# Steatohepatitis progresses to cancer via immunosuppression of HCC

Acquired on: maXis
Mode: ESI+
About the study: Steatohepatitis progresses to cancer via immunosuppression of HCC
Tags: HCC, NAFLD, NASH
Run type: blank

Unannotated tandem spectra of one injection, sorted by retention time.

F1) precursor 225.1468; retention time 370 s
97.9693=12
116.9913=11
117.0894=11
120.9101=13
123.1186=12
140.9629=11
152.0770=15
158.0105=9
168.0977=12
181.0039=13
184.2018=9
184.9522=9
189.0394=11
189.9829=14
200.9724=12
201.8688=10
205.1033=11
225.1452=100

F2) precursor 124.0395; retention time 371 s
80.0536=4
83.0608=4
83.9718=8
84.9600=4
99.9489=6
124.0408=100

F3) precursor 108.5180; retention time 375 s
77.9992=10
84.5077=11
87.0053=10
89.5150=11
93.5215=11
98.5129=100
106.2131=5

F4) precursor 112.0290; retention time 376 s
75.0093=12
79.0008=16
88.0247=25
88.9528=8
89.9076=4
90.0170=14
93.0211=51
97.0120=20
98.0068=11
99.0200=11
100.0096=9
101.0159=11
106.0153=7
109.0217=25
110.0267=17
112.0298=100

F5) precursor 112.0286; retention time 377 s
75.0117=21
84.0170=10
88.0007=3
93.0211=19
97.0109=33
97.0292=9
98.0078=25
100.0189=22
105.9517=5
106.0158=12
109.0140=6
112.0285=100

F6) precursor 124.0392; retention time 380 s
112.0591=2
124.0388=100

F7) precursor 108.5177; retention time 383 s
84.0149=51
87.0038=100
96.0124=38
98.0188=54
105.0139=54

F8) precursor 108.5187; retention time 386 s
87.0002=96
87.0310=100

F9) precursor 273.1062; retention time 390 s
119.0872=51
126.0262=34
130.9982=19
135.0804=15
139.0338=49
140.9885=14
148.0379=44
149.0150=18
167.0224=24
169.0546=15
185.9771=16
203.0220=24
206.0706=100
244.0760=21
254.0902=14
259.9888=15
260.0927=21
273.1050=56

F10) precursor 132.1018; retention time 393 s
86.0984=100
87.0973=9
93.0207=21
99.0048=7
110.9751=7
111.0206=10
118.0350=10
121.0288=15
122.0204=7
132.0993=69

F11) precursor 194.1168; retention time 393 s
117.9982=7
126.9726=10
135.0429=12
136.0474=9
146.9728=8
148.0395=13
149.1307=6
153.0703=12
159.0059=8
163.0558=11
167.0305=12
170.9569=8
194.1149=100

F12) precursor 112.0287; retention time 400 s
79.0204=18
84.0151=5
87.0055=8
88.0068=6
88.9555=3
89.0085=11
90.0192=8
93.0227=37
97.0110=16
98.0054=7
99.0039=4
99.0206=25
100.0167=12
102.0340=10
106.0225=12
107.0124=14
109.0190=17
112.0297=100

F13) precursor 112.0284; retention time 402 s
84.0167=8
85.0051=7
88.0031=13
91.0069=7
91.0285=6
93.0198=12
97.0108=32
97.0297=12
98.0065=5
99.0207=11
100.0110=6
103.0234=6
106.0178=7
107.0126=2
109.0222=6
110.0155=7
110.0848=3
112.0298=100

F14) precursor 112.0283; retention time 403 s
75.0126=11
79.0180=9
79.9967=9
84.0170=17
88.0056=24
88.0225=8
89.0025=19
90.0189=8
93.0195=10
97.0074=23
98.0204=18
98.9970=8
99.0191=9
100.0138=15
107.0104=13
109.0205=47
110.0067=10
112.0299=100

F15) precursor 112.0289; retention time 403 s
75.0093=10
77.9940=7
79.0020=8
84.0131=15
88.0053=19
89.0028=17
91.0108=12
93.0071=17
93.0246=20
97.0116=24
97.9905=7
98.0085=23
100.0108=17
106.0156=17
109.0213=21
110.0179=11
110.0381=9
112.0281=100

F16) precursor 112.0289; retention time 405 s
88.0049=24
93.0224=18
94.0168=10
97.0107=26
97.0263=15
98.0096=14
99.0202=20
99.9935=11
100.0155=7
104.8849=8
106.0177=12
107.0235=5
109.0202=18
110.0283=10
112.0292=100

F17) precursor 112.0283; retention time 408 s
75.0105=13
84.0162=14
87.0083=10
88.0070=10
88.0234=11
89.0036=30
90.0173=14
93.0200=22
97.0104=67
98.9863=8
99.0217=25
100.0135=14
102.9334=8
106.0167=24
107.0148=32
109.0162=16
110.0174=46
112.0285=100

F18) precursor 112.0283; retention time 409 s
75.0461=17
83.9932=11
88.0048=27
89.0053=14
89.0249=14
89.9548=11
90.9509=8
93.0219=24
94.0015=13
97.0117=49
99.0188=9
100.0148=39
100.9439=14
101.9583=15
106.0128=14
112.0290=100

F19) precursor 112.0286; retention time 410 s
80.0005=14
84.0146=20
88.0038=50
89.0057=47
93.0216=50
97.0102=97
98.0093=38
99.0044=19
99.0231=34
100.0151=16
101.0126=17
106.0000=14
106.0123=16
109.0187=54
110.0178=40
112.0285=100

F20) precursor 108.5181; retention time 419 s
87.0047=54
93.0199=63
96.0110=100
97.0101=70

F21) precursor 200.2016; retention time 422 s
97.1046=8
116.9717=6
131.0888=6
136.9521=10
139.0765=7
144.9912=6
157.9630=5
158.0079=8
158.9921=6
159.9568=7
167.1077=10
171.9536=11
175.9850=6
176.0235=7
177.0167=17
177.9525=8
189.0936=7
200.2021=100

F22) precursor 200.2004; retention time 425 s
87.9602=7
116.9897=16
125.9540=9
128.9519=11
130.1267=12
138.9640=8
146.9641=7
153.9807=11
156.1701=8
167.0200=9
175.9860=15
176.9812=8
177.0175=8
177.9722=9
178.9782=10
187.9704=12
195.0119=9
200.2041=100

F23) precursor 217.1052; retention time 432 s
123.8951=9
125.0354=9
131.0033=9
131.0363=13
133.9255=7
133.9781=7
149.0045=9
151.9423=5
153.9407=7
176.9495=9
177.0154=17
190.0882=6
192.9918=14
200.9263=12
205.1167=10
209.0289=5
217.1056=100

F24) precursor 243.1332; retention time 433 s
115.0411=12
116.9754=8
132.9943=6
157.0206=8
167.0183=7
182.9943=6
187.0331=8
196.9645=6
197.0475=7
197.1172=8
200.0479=5
200.9738=13
207.1449=11
218.9849=8
221.1475=6
233.9018=6
238.2974=8
243.1320=100

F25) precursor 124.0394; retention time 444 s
80.0497=7
84.0448=3
84.9591=5
90.9501=4
112.0361=4
113.9581=5
115.9663=5
121.0341=4
124.0408=100

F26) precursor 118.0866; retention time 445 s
117.0183=9
117.9596=17
118.0861=100
118.1179=5

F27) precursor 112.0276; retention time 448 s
81.0104=14
84.0168=28
88.0046=100
88.9463=18
89.0053=19
93.0219=34
93.0407=14
97.0095=75
97.0320=15
98.0078=68
99.0227=42
100.0146=84
101.0110=41
102.0104=17
106.0157=78
107.0113=21
109.0186=79
112.0262=74

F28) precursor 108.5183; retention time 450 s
78.9930=25
85.0066=20
87.0045=100
87.1041=26
93.0178=23
100.8913=26
105.0288=23

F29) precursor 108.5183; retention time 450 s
77.9992=85
87.0044=71
90.0559=85
96.0126=100

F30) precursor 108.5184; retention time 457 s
87.0676=49
96.0097=100
98.0155=53
